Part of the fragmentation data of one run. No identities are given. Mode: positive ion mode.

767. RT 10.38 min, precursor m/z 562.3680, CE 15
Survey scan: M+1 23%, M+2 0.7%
{"masses": [562.368, 517.170, 507.949, 492.416, 480.382, 471.252, 444.386, 426.147, 409.202, 406.082, 392.059, 333.053, 319.653, 303.889, 203.996, 176.799, 127.836, 102.050],
 "heights": [100, 2, 1, 1, 1, 2, 1, 1, 1, 1, 2, 1, 1, 1, 1, 1, 1, 2]}

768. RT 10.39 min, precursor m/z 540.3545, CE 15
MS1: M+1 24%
{"masses": [540.354, 525.782, 523.459, 516.994, 497.364, 496.216, 491.284, 488.534, 482.832, 398.678, 355.121, 331.165, 319.141, 314.860, 268.852, 200.863, 184.888, 135.003],
 "heights": [100, 1, 1, 1, 1, 1, 1, 1, 1, 1, 1, 1, 1, 1, 1, 1, 1, 1]}

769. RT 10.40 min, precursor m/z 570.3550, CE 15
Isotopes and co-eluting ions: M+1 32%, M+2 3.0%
{"masses": [570.349, 540.349, 530.724, 465.943, 450.333, 434.748, 429.941, 420.663, 418.328, 369.799, 352.861, 347.210, 333.851, 303.804, 285.823, 284.827, 255.922, 164.993],
 "heights": [100, 24, 21, 26, 20, 26, 50, 19, 24, 25, 21, 26, 16, 16, 19, 19, 40, 20]}

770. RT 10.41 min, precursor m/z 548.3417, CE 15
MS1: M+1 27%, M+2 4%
{"masses": [548.336, 533.410, 529.145, 518.345, 518.337, 505.344, 501.847, 373.199, 364.164, 323.817, 322.873, 298.351, 268.848, 240.000, 239.082, 201.866, 165.126, 165.035],
 "heights": [100, 29, 37, 32, 45, 32, 84, 29, 26, 29, 37, 42, 26, 34, 29, 26, 34, 33]}

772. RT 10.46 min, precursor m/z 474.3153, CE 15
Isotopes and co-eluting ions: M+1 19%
{"masses": [474.318, 460.280, 438.525, 416.041, 412.072, 360.196, 353.750, 297.010, 295.120, 285.790, 280.082, 252.851, 240.280, 148.195, 147.815, 134.977, 114.876, 108.905],
 "heights": [100, 5, 5, 7, 6, 6, 7, 5, 5, 5, 5, 5, 6, 5, 7, 5, 6, 10]}

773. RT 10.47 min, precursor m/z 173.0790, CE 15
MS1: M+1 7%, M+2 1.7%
{"masses": [167.982, 157.062, 147.134, 144.081, 143.077, 142.064, 142.051, 134.078, 132.081, 118.047, 109.971, 106.065],
 "heights": [27, 40, 25, 40, 31, 36, 45, 85, 100, 95, 29, 76]}

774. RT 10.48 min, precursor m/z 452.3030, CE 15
{"masses": [452.304, 414.272, 411.006, 399.240, 392.245, 386.761, 385.388, 363.298, 316.847, 316.762, 313.154, 298.088, 268.945, 216.063, 210.940, 184.955, 179.990, 177.930],
 "heights": [100, 18, 8, 11, 18, 8, 7, 9, 6, 15, 8, 6, 6, 7, 7, 8, 6, 6]}

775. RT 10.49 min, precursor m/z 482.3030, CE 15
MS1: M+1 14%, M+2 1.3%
{"masses": [441.298, 438.758, 437.063, 436.944, 415.120, 403.339, 368.877, 326.844, 311.090, 299.178, 245.928, 230.933, 217.123, 213.223, 202.888, 174.012, 133.086, 112.895],
 "heights": [53, 47, 66, 50, 45, 89, 68, 74, 63, 39, 74, 53, 55, 100, 39, 63, 39, 50]}

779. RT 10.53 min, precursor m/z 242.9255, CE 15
{"masses": [224.806, 186.125, 186.095, 184.089, 173.106, 165.111, 158.085, 147.087, 146.099, 134.096, 124.089, 114.959, 107.065],
 "heights": [50, 45, 73, 67, 73, 60, 52, 95, 40, 48, 100, 45, 48]}

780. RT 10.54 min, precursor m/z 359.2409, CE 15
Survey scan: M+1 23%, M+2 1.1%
{"masses": [359.240, 356.400, 315.139, 313.706, 313.199, 293.171, 289.084, 269.307, 268.302, 207.067, 199.998, 196.084, 184.888, 160.085, 158.964, 119.084, 105.069],
 "heights": [100, 3, 3, 3, 4, 5, 5, 4, 3, 7, 3, 5, 3, 3, 5, 3, 5]}

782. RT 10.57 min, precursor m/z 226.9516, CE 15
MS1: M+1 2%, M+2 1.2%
{"masses": [223.988, 217.044, 216.021, 214.833, 198.840, 180.019, 168.999, 163.153, 159.832, 153.012, 150.914, 129.915, 127.132, 112.097, 109.117, 107.019, 100.928, 100.124],
 "heights": [73, 100, 66, 61, 68, 71, 59, 71, 63, 56, 61, 100, 73, 73, 56, 90, 65, 71]}

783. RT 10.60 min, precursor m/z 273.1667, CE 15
{"masses": [273.167, 246.204, 234.105, 233.147, 231.124, 230.136, 229.113, 174.102, 174.067, 172.085, 170.096, 166.073, 146.098, 131.076, 121.078, 120.082],
 "heights": [100, 11, 14, 6, 4, 5, 14, 8, 8, 5, 10, 5, 5, 16, 4, 5]}

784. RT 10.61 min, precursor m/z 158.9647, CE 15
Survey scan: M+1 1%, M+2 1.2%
{"masses": [157.085, 146.083, 143.076, 115.051],
 "heights": [25, 18, 100, 56]}

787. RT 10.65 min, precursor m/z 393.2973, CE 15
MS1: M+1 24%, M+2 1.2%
{"masses": [393.295, 375.967, 355.739, 350.652, 327.675, 322.953, 320.757, 309.929, 304.095, 284.274, 281.174, 273.135, 269.920, 215.158, 186.065, 174.938, 162.863, 109.028],
 "heights": [100, 5, 4, 5, 4, 5, 4, 4, 5, 4, 8, 4, 4, 4, 4, 4, 10, 3]}

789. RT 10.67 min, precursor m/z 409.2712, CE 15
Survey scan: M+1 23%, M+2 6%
{"masses": [398.775, 394.113, 385.711, 371.246, 343.131, 331.762, 329.970, 328.354, 324.061, 303.133, 301.143, 246.897, 236.069, 216.837, 195.074, 187.218, 184.888, 133.087],
 "heights": [30, 30, 46, 46, 34, 86, 34, 68, 38, 70, 100, 45, 34, 77, 41, 30, 27, 43]}

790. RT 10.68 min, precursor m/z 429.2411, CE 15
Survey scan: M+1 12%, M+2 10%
{"masses": [382.914, 362.760, 361.199, 352.957, 332.174, 311.300, 311.292, 309.281, 304.139, 296.939, 285.116, 283.262, 228.106, 226.951, 180.047, 158.963, 158.033, 113.966],
 "heights": [69, 56, 40, 25, 29, 51, 100, 27, 26, 47, 22, 22, 27, 60, 21, 25, 26, 21]}

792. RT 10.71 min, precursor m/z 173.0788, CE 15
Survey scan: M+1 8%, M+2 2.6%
{"masses": [163.187, 158.978, 157.069, 157.042, 149.965, 149.085, 144.079, 140.992, 136.085, 135.063, 134.098, 133.085, 130.065, 124.055, 118.069, 107.094, 106.080, 105.047],
 "heights": [42, 38, 42, 35, 30, 65, 40, 38, 55, 32, 37, 42, 40, 33, 100, 43, 55, 33]}

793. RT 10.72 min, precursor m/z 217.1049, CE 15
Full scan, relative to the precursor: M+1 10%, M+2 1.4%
{"masses": [217.104, 200.112, 190.126, 175.085, 175.073, 172.109, 169.079, 161.119, 148.087, 148.067, 147.117, 143.074],
 "heights": [36, 46, 38, 36, 25, 27, 27, 25, 54, 100, 41, 42]}

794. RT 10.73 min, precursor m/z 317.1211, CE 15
{"masses": [317.123, 303.887, 299.208, 252.200, 245.103, 238.919, 232.066, 220.171, 219.100, 213.139, 184.891, 161.091, 157.182, 150.069, 144.084, 136.084, 118.062, 112.957],
 "heights": [100, 21, 26, 31, 21, 31, 21, 30, 40, 26, 53, 33, 23, 51, 27, 39, 22, 48]}

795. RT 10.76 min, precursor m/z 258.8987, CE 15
{"masses": [242.160, 218.104, 204.087, 188.795, 186.128, 178.930, 177.924, 177.080, 174.107, 171.082, 160.114, 160.086, 142.029, 100.113],
 "heights": [53, 43, 45, 35, 73, 31, 31, 27, 55, 45, 78, 35, 31, 100]}

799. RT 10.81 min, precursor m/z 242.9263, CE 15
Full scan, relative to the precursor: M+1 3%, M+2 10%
{"masses": [238.257, 234.202, 226.162, 216.803, 216.100, 204.122, 203.104, 200.907, 188.872, 181.992, 176.084, 173.070, 171.103, 162.099, 160.089, 135.094, 130.065, 124.087],
 "heights": [67, 52, 100, 40, 92, 95, 90, 98, 40, 38, 50, 57, 100, 67, 65, 43, 70, 85]}

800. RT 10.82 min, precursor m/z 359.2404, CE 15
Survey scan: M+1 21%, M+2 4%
{"masses": [359.241, 346.130, 332.973, 319.389, 268.304, 253.180, 251.137, 233.814, 232.083, 224.030, 223.981, 191.008, 186.909, 167.076, 158.963, 158.046, 119.055],
 "heights": [100, 5, 4, 5, 2, 4, 3, 3, 4, 7, 4, 4, 4, 4, 4, 3, 3]}

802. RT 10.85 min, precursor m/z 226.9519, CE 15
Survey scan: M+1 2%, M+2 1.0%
{"masses": [224.018, 211.056, 209.767, 208.232, 203.218, 192.867, 187.018, 179.008, 175.014, 170.093, 159.092, 145.071, 142.815, 136.922, 136.040, 123.983, 115.077, 110.013],
 "heights": [38, 100, 27, 47, 28, 27, 35, 34, 41, 32, 28, 31, 28, 29, 39, 31, 44, 39]}

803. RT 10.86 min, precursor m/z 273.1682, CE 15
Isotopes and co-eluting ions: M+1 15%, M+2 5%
{"masses": [273.166, 269.758, 256.206, 255.168, 233.178, 225.055, 217.136, 213.154, 212.120, 205.107, 189.101, 180.083, 177.866, 158.974, 151.077, 148.100, 130.064, 106.067],
 "heights": [100, 64, 27, 35, 31, 31, 33, 26, 31, 26, 37, 33, 28, 31, 49, 26, 29, 47]}

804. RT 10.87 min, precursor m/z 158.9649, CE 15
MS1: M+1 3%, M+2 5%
{"masses": [157.093, 147.077, 144.831, 144.079, 143.074],
 "heights": [100, 45, 33, 34, 87]}

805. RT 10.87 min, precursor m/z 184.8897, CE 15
{"masses": [155.069, 148.088, 144.085, 129.069, 128.069, 104.049],
 "heights": [68, 65, 100, 61, 94, 74]}

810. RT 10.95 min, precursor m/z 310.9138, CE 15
{"masses": [269.108, 252.177, 239.081, 184.889, 161.099, 156.083, 154.052, 141.073],
 "heights": [25, 31, 35, 95, 100, 31, 35, 77]}

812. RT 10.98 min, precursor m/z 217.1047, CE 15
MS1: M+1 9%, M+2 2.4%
{"masses": [214.203, 212.937, 207.806, 200.135, 200.090, 191.125, 177.009, 175.099, 175.035, 169.981, 160.914, 149.107, 148.091, 145.091, 137.091, 135.067, 132.851, 115.056],
 "heights": [59, 65, 59, 57, 59, 67, 57, 88, 90, 100, 55, 63, 92, 59, 61, 65, 73, 65]}

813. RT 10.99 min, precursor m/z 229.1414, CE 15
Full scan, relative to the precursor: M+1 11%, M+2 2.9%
{"masses": [229.143, 191.119, 187.123, 180.083, 179.079, 175.098, 174.131, 174.113, 171.040, 160.111, 159.106, 158.084, 157.086, 152.085, 147.077, 138.105, 119.040, 105.072],
 "heights": [87, 40, 37, 48, 32, 37, 38, 37, 48, 52, 40, 37, 42, 87, 44, 67, 35, 100]}

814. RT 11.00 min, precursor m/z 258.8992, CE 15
{"masses": [233.102, 202.158, 202.104, 202.076, 200.082, 199.121, 196.079, 179.120, 175.028, 166.065, 163.986, 156.076, 150.091, 141.072, 134.098, 129.062, 120.080, 106.064],
 "heights": [35, 50, 30, 100, 41, 41, 54, 70, 41, 33, 39, 33, 49, 30, 35, 35, 52, 59]}

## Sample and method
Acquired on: Waters SYNAPT G2-S
